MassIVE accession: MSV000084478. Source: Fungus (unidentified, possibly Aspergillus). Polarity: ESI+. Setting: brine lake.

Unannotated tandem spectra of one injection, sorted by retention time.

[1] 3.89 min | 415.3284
msms = {259.2130: 2, 285.1919: 2, 315.2753: 100, 316.2786: 11, 317.2809: 1, 359.2649: 44, 360.2682: 6, 415.3275: 48}

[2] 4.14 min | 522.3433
msms = {261.1588: 20, 265.1548: 18, 267.1494: 24, 279.1704: 70, 295.1436: 24, 331.1989: 12, 394.2115: 7, 412.2215: 6, 426.2379: 7, 486.3231: 7, 504.3304: 100, 505.3330: 38, 506.3390: 6, 522.3415: 23}

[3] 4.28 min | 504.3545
msms = {246.1246: 18, 248.1400: 5, 265.1663: 47, 266.1686: 5, 302.1858: 19, 303.1879: 5, 321.2290: 28, 322.2310: 7, 348.2404: 6, 448.2911: 80, 449.2935: 27, 501.2344: 5, 502.3365: 5, 504.3537: 100}

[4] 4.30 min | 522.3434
msms = {261.1596: 48, 265.1540: 13, 269.0815: 26, 279.1702: 38, 321.2646: 54, 322.2687: 14, 331.1996: 11, 486.2639: 100, 486.3204: 10, 487.2685: 20, 504.3311: 95, 505.3337: 37, 506.3360: 10, 522.3416: 37}

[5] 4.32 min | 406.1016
msms = {246.0901: 2, 269.0540: 24, 270.0579: 4, 275.1395: 5, 276.1420: 2, 287.0634: 29, 288.0655: 3, 291.1728: 2, 307.1456: 2, 388.0886: 4, 389.0906: 2, 389.2850: 2, 403.2651: 2, 406.1007: 100}

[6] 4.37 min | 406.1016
msms = {261.1601: 4, 269.0535: 28, 270.0551: 2, 275.1403: 3, 287.0630: 21, 288.0682: 3, 291.1703: 4, 292.1715: 2, 319.1650: 14, 320.1661: 3, 363.2121: 1, 388.0941: 3, 389.2275: 3, 406.1001: 100}

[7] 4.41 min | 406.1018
msms = {267.0996: 5, 269.0535: 23, 273.1249: 3, 273.1601: 3, 275.1398: 3, 287.0636: 26, 288.0713: 4, 291.1726: 3, 300.0682: 4, 313.0473: 3, 319.1648: 20, 320.1675: 4, 388.0925: 6, 406.1004: 100}

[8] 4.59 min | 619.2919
msms = {265.0773: 71, 266.0799: 7, 321.1398: 100, 322.1430: 13, 540.0058: 1}

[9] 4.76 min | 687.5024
msms = {257.2334: 24, 345.2827: 6, 357.2849: 22, 369.3330: 7, 387.3441: 39, 388.3468: 10, 457.3383: 11, 487.3955: 100, 488.3991: 20, 587.4476: 86, 588.4512: 28, 631.4374: 20, 632.4398: 7, 687.4998: 83}

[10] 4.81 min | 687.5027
msms = {257.2339: 23, 357.2860: 20, 387.3434: 36, 388.3466: 6, 457.3383: 15, 469.3865: 6, 487.3958: 100, 488.3981: 24, 587.4484: 74, 588.4518: 31, 589.4494: 7, 631.4376: 20, 632.4404: 9, 687.5003: 63}

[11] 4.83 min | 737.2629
msms = {281.0809: 10, 282.0831: 5, 365.2767: 5, 366.2798: 3, 521.1216: 47, 522.1269: 20, 523.1302: 5, 593.1703: 9, 594.1725: 3, 611.1809: 100, 612.1844: 34, 613.1884: 5, 629.1931: 8, 630.1915: 6}

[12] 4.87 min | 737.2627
msms = {281.0811: 8, 521.1233: 28, 522.1249: 8, 523.1275: 2, 593.1691: 11, 594.1714: 4, 611.1797: 100, 612.1839: 36, 613.1877: 7, 614.1877: 2, 629.1911: 7, 630.1937: 3, 716.2309: 2, 733.5474: 2}

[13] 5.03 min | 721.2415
msms = {281.0809: 25, 282.0845: 4, 521.1219: 100, 522.1251: 31, 523.1282: 8, 593.1694: 7, 594.1698: 4, 595.1594: 55, 596.1625: 16, 597.1671: 4, 611.1810: 38, 612.1855: 13, 685.2180: 10, 686.2202: 5}

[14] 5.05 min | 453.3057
msms = {253.2004: 100, 254.2034: 10, 281.0536: 3, 297.1902: 1, 299.0639: 29, 300.0674: 4, 341.1813: 1, 353.2521: 40, 354.2557: 7, 355.2589: 1, 397.2419: 22, 398.2439: 4, 453.3041: 25}

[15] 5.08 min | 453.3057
msms = {253.2001: 100, 254.2020: 11, 281.0530: 3, 293.1119: 1, 297.1896: 1, 299.0635: 23, 300.0665: 2, 317.0728: 1, 353.2518: 42, 354.2557: 6, 355.2583: 1, 397.2412: 21, 398.2442: 4, 453.3038: 20}

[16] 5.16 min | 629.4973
msms = {270.1603: 3, 298.1551: 12, 299.1581: 2, 304.1440: 2, 329.3383: 2, 332.1393: 11, 333.1430: 2, 429.3907: 6, 430.3937: 1, 529.4432: 9, 530.4459: 2, 573.4327: 12, 574.4360: 4, 629.4959: 100}

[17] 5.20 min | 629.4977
msms = {270.1606: 4, 298.1552: 20, 299.1583: 4, 304.1447: 3, 329.3393: 3, 332.1394: 13, 333.1430: 3, 429.3907: 8, 503.1127: 4, 529.4428: 11, 530.4449: 3, 573.4326: 15, 574.4350: 4, 629.4963: 100}

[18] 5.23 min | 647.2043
msms = {253.0492: 1, 281.0810: 43, 282.0847: 5, 503.1126: 2, 521.1234: 100, 522.1262: 32, 523.1293: 5, 593.1709: 2, 611.1810: 7, 612.1851: 2}

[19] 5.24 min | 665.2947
msms = {304.1443: 15, 332.1394: 100, 333.1426: 20, 334.1540: 5, 367.3291: 2, 453.3428: 3, 467.3810: 5, 468.3666: 3, 543.1044: 7, 561.1157: 19, 562.1173: 4, 567.4335: 10, 568.4216: 4, 612.4062: 2}

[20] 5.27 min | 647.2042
msms = {253.0499: 1, 281.0812: 41, 282.0841: 6, 521.1234: 100, 522.1262: 32, 523.1290: 5, 593.1706: 5, 594.1740: 1, 611.1812: 21, 612.1846: 7, 613.1877: 2}

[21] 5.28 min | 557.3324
msms = {357.2263: 100, 358.2295: 14, 359.2317: 1, 457.2787: 40, 458.2815: 10, 459.2840: 1, 501.2683: 21, 502.2713: 5, 557.3312: 45}

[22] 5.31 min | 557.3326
msms = {357.2262: 100, 358.2291: 14, 359.2317: 2, 457.2785: 40, 458.2816: 10, 459.2831: 1, 501.2681: 21, 502.2719: 4, 557.3312: 44}

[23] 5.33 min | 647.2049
msms = {281.0808: 51, 282.0840: 7, 415.3277: 2, 521.1230: 100, 522.1264: 30, 523.1292: 6, 587.4482: 3, 593.1699: 7, 594.1750: 3, 611.1816: 27, 612.1842: 10, 643.5103: 21, 644.5130: 10, 645.5164: 3}

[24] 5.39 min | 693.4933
msms = {310.2601: 8, 393.3333: 6, 410.3122: 10, 454.3015: 1, 493.3857: 28, 494.3888: 7, 510.3642: 5, 511.3673: 1, 593.4382: 43, 594.4413: 11, 595.4446: 2, 637.4284: 18, 638.4306: 6, 693.4911: 100}

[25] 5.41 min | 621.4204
msms = {540.0069: 1, 621.4186: 100}

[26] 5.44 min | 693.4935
msms = {310.2600: 8, 393.3335: 6, 410.3125: 10, 411.3152: 2, 493.3858: 28, 494.3886: 6, 510.3648: 5, 511.3678: 2, 537.3752: 1, 593.4382: 43, 594.4406: 13, 637.4282: 15, 638.4307: 6, 693.4910: 100}

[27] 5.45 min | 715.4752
msms = {332.2405: 1, 333.2430: 1, 415.3167: 7, 418.3303: 2, 472.9433: 1, 515.3682: 14, 516.3737: 3, 518.3831: 2, 533.3488: 1, 615.4215: 42, 616.4237: 13, 617.4238: 2, 695.2872: 1, 715.4725: 100}

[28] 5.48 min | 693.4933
msms = {310.2601: 11, 393.3344: 7, 410.3133: 12, 411.3153: 3, 493.3858: 35, 494.3881: 8, 510.3645: 7, 511.3677: 2, 593.4383: 49, 594.4404: 13, 595.4456: 3, 637.4282: 22, 638.4308: 10, 693.4905: 100}

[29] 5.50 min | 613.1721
msms = {253.0511: 3, 281.0812: 77, 282.0839: 13, 283.0874: 2, 472.9448: 3, 521.1227: 100, 522.1259: 35, 523.1276: 6, 583.0947: 2, 595.1577: 5, 597.1603: 2, 599.4346: 3, 609.3304: 2, 611.3046: 2}

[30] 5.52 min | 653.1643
msms = {281.0805: 4, 282.0841: 4, 521.1206: 6, 522.1259: 22, 523.1309: 4, 524.1326: 2, 543.1033: 3, 561.1149: 3, 596.1656: 3, 597.4324: 3, 635.1519: 36, 636.1548: 9, 637.1581: 3, 653.1629: 100}

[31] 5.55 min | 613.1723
msms = {253.0494: 3, 281.0812: 100, 282.0836: 7, 286.1196: 2, 472.9457: 4, 477.1359: 2, 521.1232: 91, 522.1261: 47, 523.1281: 9, 558.2729: 3, 583.0961: 2, 595.1585: 3, 611.3022: 6, 613.1646: 3}

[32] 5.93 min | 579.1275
msms = {265.1540: 2, 287.2113: 21, 288.2148: 6, 315.2069: 23, 316.2097: 4, 462.2745: 3, 480.2828: 5, 543.1038: 57, 544.1085: 17, 545.1130: 3, 561.1149: 100, 562.1181: 37, 563.1218: 7, 579.1251: 97}

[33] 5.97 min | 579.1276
msms = {287.2114: 29, 288.2153: 3, 315.2069: 16, 316.2101: 5, 427.9332: 2, 480.2866: 2, 539.2778: 2, 543.1042: 53, 544.1069: 18, 545.1080: 3, 561.1151: 100, 562.1181: 43, 563.1229: 7, 579.1266: 95}

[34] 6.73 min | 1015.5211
msms = {605.2274: 7, 606.2299: 3, 707.3428: 12, 708.3459: 6, 713.2955: 6, 807.3954: 19, 808.3986: 7, 815.4120: 26, 816.4141: 12, 817.4167: 3, 915.4645: 100, 916.4676: 41, 917.4692: 11, 971.5252: 3}

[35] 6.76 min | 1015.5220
msms = {605.2269: 5, 707.3431: 9, 708.3464: 4, 713.2960: 13, 714.2994: 5, 807.3953: 15, 808.3988: 6, 815.4120: 27, 816.4146: 14, 817.4169: 3, 915.4650: 100, 916.4681: 45, 917.4698: 11, 918.4722: 2}

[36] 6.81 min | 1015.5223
msms = {605.2269: 4, 606.2313: 2, 707.3428: 8, 708.3467: 4, 713.2957: 14, 714.2993: 6, 807.3953: 14, 808.3973: 6, 815.4116: 27, 816.4148: 14, 817.4180: 4, 915.4647: 100, 916.4680: 44, 917.4710: 11}

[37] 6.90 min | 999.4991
msms = {605.2266: 2, 697.2750: 10, 698.2770: 6, 741.2613: 2, 797.3259: 3, 799.3889: 41, 800.3932: 16, 801.3964: 5, 855.4484: 2, 899.4418: 100, 900.4448: 44, 901.4479: 12, 902.4494: 2, 955.5065: 2}

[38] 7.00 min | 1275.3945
msms = {521.1223: 14, 522.1265: 5, 611.1809: 16, 612.1842: 8, 629.1909: 100, 630.1940: 31, 631.1970: 9, 647.2016: 40, 648.2042: 18, 719.2489: 4, 737.2587: 20, 738.2621: 10, 1258.3756: 4, 1275.3866: 13}

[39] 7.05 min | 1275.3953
msms = {521.1226: 18, 522.1254: 6, 539.1324: 5, 611.1808: 22, 612.1838: 7, 629.1916: 100, 630.1947: 34, 631.1979: 8, 647.2014: 47, 648.2039: 16, 649.2068: 6, 737.2601: 24, 738.2620: 16, 1275.3870: 22}

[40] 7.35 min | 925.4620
msms = {605.2275: 4, 606.2308: 2, 623.2383: 25, 624.2403: 9, 625.2434: 2, 723.2892: 2, 725.3541: 83, 726.3572: 30, 727.3592: 7, 781.4143: 3, 825.4065: 100, 826.4090: 35, 827.4115: 8, 881.4664: 2}

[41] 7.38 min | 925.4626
msms = {605.2264: 4, 606.2298: 2, 623.2383: 25, 624.2410: 8, 723.2900: 3, 725.3540: 86, 726.3569: 33, 727.3595: 6, 781.4156: 3, 825.4064: 100, 826.4094: 38, 827.4115: 9, 828.4126: 1, 881.4676: 2}

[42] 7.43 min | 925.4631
msms = {605.2270: 4, 606.2313: 2, 623.2380: 22, 624.2411: 9, 723.2890: 2, 725.3541: 86, 726.3568: 30, 727.3583: 7, 781.4160: 4, 782.4185: 2, 825.4065: 100, 826.4090: 37, 827.4116: 9, 881.4675: 2}

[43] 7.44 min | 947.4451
msms = {430.9110: 2, 730.3292: 1, 747.3369: 2, 748.3345: 1, 847.3871: 13, 848.3887: 6, 849.3950: 2, 947.4405: 100}

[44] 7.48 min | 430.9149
msms = {309.2783: 7, 311.2693: 3, 311.2942: 23, 312.2976: 5, 324.3244: 2, 325.3306: 2, 340.3271: 2, 428.3280: 2, 429.3187: 100}

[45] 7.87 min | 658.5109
msms = {257.2477: 42, 258.2506: 17, 265.1636: 36, 301.2729: 100, 302.2754: 44, 309.1909: 15, 353.2216: 16, 399.1797: 26, 400.1822: 16, 460.2835: 18, 583.4382: 18, 641.4801: 67, 642.4867: 15, 658.5105: 93}

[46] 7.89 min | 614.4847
msms = {257.2480: 42, 265.1649: 21, 301.2741: 100, 302.2774: 27, 309.1909: 29, 343.1295: 42, 343.2262: 20, 371.2263: 23, 399.1765: 31, 415.2517: 28, 539.4135: 18, 579.4420: 28, 597.4569: 69, 614.4808: 77}

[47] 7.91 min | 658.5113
msms = {257.2491: 19, 265.1652: 23, 301.2712: 36, 302.2776: 23, 307.0729: 17, 399.1768: 29, 415.2524: 20, 443.2047: 26, 459.2785: 81, 460.2847: 40, 641.4794: 34, 642.4899: 22, 656.5407: 44, 658.5081: 100}

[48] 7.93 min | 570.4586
msms = {257.2477: 57, 283.1748: 32, 289.1619: 30, 301.2737: 100, 327.2034: 32, 333.1881: 27, 371.2272: 62, 372.2295: 24, 377.2142: 31, 419.2243: 22, 430.9112: 42, 553.4297: 42, 554.4346: 28, 570.4552: 60}

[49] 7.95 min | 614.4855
msms = {257.2465: 18, 265.1653: 18, 283.1765: 18, 301.2722: 38, 302.2754: 22, 327.1999: 18, 343.1309: 23, 371.2268: 20, 415.2533: 100, 416.2585: 21, 443.2032: 23, 597.4586: 24, 598.4595: 16, 614.4861: 28}

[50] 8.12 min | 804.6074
msms = {257.2477: 13, 265.1651: 6, 301.2739: 35, 302.2771: 5, 309.1923: 6, 353.2179: 5, 441.2692: 3, 531.2547: 6, 671.4902: 4, 711.5242: 13, 712.5292: 3, 787.5765: 12, 788.5791: 7, 804.6045: 100}

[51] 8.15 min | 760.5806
msms = {257.2480: 20, 265.1656: 4, 301.2737: 42, 302.2765: 9, 309.1914: 7, 352.8979: 7, 353.2174: 4, 609.4560: 5, 627.4661: 5, 667.4973: 9, 668.5015: 4, 710.9410: 5, 743.5497: 17, 760.5771: 100}

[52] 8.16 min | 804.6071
msms = {257.2485: 14, 265.1649: 7, 301.2743: 41, 302.2781: 9, 309.1913: 8, 353.2159: 5, 397.2426: 6, 439.1874: 7, 671.4949: 6, 711.5260: 7, 754.9717: 5, 787.5761: 10, 788.5814: 6, 804.6031: 100}

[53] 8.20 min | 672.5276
msms = {257.2474: 38, 258.2517: 10, 265.1654: 13, 301.2736: 100, 302.2772: 22, 309.1911: 14, 353.2161: 12, 411.2582: 10, 539.4125: 14, 579.4457: 22, 580.4476: 13, 655.4987: 25, 656.5013: 17, 672.5240: 74}

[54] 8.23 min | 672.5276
msms = {257.2478: 53, 258.2503: 14, 265.1649: 17, 301.2736: 100, 302.2774: 30, 309.1908: 16, 345.2994: 10, 353.2165: 11, 411.2599: 12, 579.4448: 19, 580.4502: 7, 655.4980: 32, 656.5009: 15, 672.5251: 76}

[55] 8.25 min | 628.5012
msms = {257.2473: 40, 258.2509: 9, 265.1644: 13, 281.1959: 8, 301.2736: 100, 302.2769: 27, 309.1916: 13, 367.2340: 9, 495.3885: 9, 535.4194: 16, 536.4225: 6, 611.4730: 17, 612.4745: 11, 628.4991: 29}

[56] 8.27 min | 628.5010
msms = {257.2470: 40, 258.2508: 10, 265.1649: 11, 301.2734: 100, 302.2772: 23, 309.1908: 12, 345.2994: 6, 367.2314: 13, 407.3344: 5, 495.3857: 7, 535.4193: 19, 611.4728: 21, 612.4762: 8, 628.4989: 28}

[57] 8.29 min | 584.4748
msms = {257.2477: 58, 258.2514: 11, 265.1648: 20, 301.2734: 100, 302.2770: 26, 323.2074: 16, 345.2988: 8, 363.3099: 7, 451.3630: 6, 491.3923: 23, 492.3964: 8, 567.4451: 25, 568.4487: 11, 584.4715: 16}

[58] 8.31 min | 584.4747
msms = {257.2477: 60, 258.2509: 17, 265.1648: 24, 301.2737: 100, 302.2764: 18, 323.2070: 17, 345.3000: 8, 363.3084: 9, 433.3553: 7, 451.3625: 11, 491.3932: 16, 567.4459: 18, 568.4492: 8, 584.4720: 23}

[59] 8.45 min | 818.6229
msms = {257.2482: 13, 258.2503: 5, 265.1650: 5, 301.2738: 36, 302.2768: 9, 309.1911: 7, 353.2179: 4, 433.3529: 4, 609.4579: 4, 627.4669: 4, 667.4982: 11, 668.4999: 4, 801.5916: 10, 818.6196: 100}

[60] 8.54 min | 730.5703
msms = {257.2476: 41, 265.1649: 15, 301.2738: 100, 302.2773: 22, 309.1908: 16, 345.2999: 8, 353.2172: 9, 411.2591: 11, 521.4039: 10, 539.4136: 9, 579.4457: 23, 580.4503: 8, 713.5399: 19, 730.5671: 90}

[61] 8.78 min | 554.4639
msms = {257.2480: 100, 258.2519: 22, 301.2744: 65, 302.2773: 23, 345.2995: 13, 361.2928: 8, 403.3408: 44, 404.3445: 23, 479.3936: 7, 537.4357: 26, 538.4415: 9, 550.6270: 12, 551.3558: 16, 552.3591: 7}

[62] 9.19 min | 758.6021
msms = {257.2483: 55, 258.2506: 12, 265.1653: 20, 301.2738: 100, 302.2774: 21, 323.2071: 16, 345.2999: 15, 352.8973: 7, 433.3521: 10, 451.3633: 9, 491.3940: 38, 492.3982: 12, 741.5717: 10, 758.5981: 81}

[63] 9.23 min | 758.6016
msms = {257.2477: 58, 258.2512: 11, 265.1654: 17, 301.2741: 100, 302.2768: 17, 323.2072: 18, 345.3006: 12, 352.8985: 9, 433.3527: 11, 451.3625: 6, 491.3942: 41, 492.3988: 16, 741.5706: 7, 758.5983: 73}

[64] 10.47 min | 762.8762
msms = {273.1870: 54, 380.2458: 56, 389.2512: 46, 409.2667: 67, 438.2877: 100, 447.2931: 54, 467.3094: 65, 467.8102: 45, 496.3297: 72, 525.3506: 56, 563.3770: 45, 621.4178: 53, 679.4611: 41, 737.5027: 56}

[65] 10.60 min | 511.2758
msms = {470.2480: 100, 471.2519: 30, 472.2466: 46, 473.2494: 11, 488.2590: 32, 490.2564: 18, 498.2545: 13, 500.2529: 10, 507.3297: 22, 508.3308: 13, 508.5806: 18, 509.4536: 18, 509.5852: 10, 511.2740: 12}

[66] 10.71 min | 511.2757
msms = {406.3110: 4, 470.2483: 100, 471.2515: 28, 472.2471: 33, 473.2504: 7, 488.2589: 25, 489.2613: 8, 490.2572: 10, 491.2614: 2, 498.2541: 15, 499.2574: 5, 500.2523: 5, 507.3293: 5, 511.2749: 10}

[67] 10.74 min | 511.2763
msms = {406.3111: 6, 417.1721: 3, 470.2484: 100, 471.2515: 30, 472.2469: 34, 473.2493: 7, 488.2587: 26, 489.2611: 8, 490.2573: 11, 498.2541: 13, 499.2568: 6, 500.2534: 6, 507.3298: 5, 511.2753: 8}

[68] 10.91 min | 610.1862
msms = {267.0000: 8, 281.0516: 14, 282.0512: 3, 285.0108: 5, 299.0631: 6, 355.0705: 100, 356.0706: 31, 357.0686: 15, 358.0684: 4, 400.9840: 8, 415.0374: 9, 416.0384: 4, 606.4290: 4, 607.5266: 3}

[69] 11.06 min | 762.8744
msms = {380.2453: 52, 389.2515: 46, 409.2670: 68, 438.2880: 64, 447.2930: 65, 467.3085: 100, 467.8104: 44, 496.3293: 80, 496.8322: 39, 505.3344: 49, 525.3502: 57, 554.3715: 46, 621.4163: 50, 737.5022: 51}

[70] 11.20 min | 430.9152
msms = {251.9500: 3, 294.9402: 7, 309.2772: 5, 310.2807: 3, 311.2957: 18, 312.2982: 9, 365.1020: 7, 386.1858: 3, 427.3119: 3, 427.3413: 7, 428.3022: 3, 428.3395: 5, 429.2473: 5, 429.3182: 100}

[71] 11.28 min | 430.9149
msms = {294.9377: 10, 309.2783: 40, 310.2824: 11, 311.2944: 100, 311.3397: 4, 312.2972: 28, 313.3011: 5, 365.1047: 5, 427.3360: 6, 427.4109: 3, 428.3341: 4, 428.3730: 8, 429.3182: 59, 429.3781: 3}
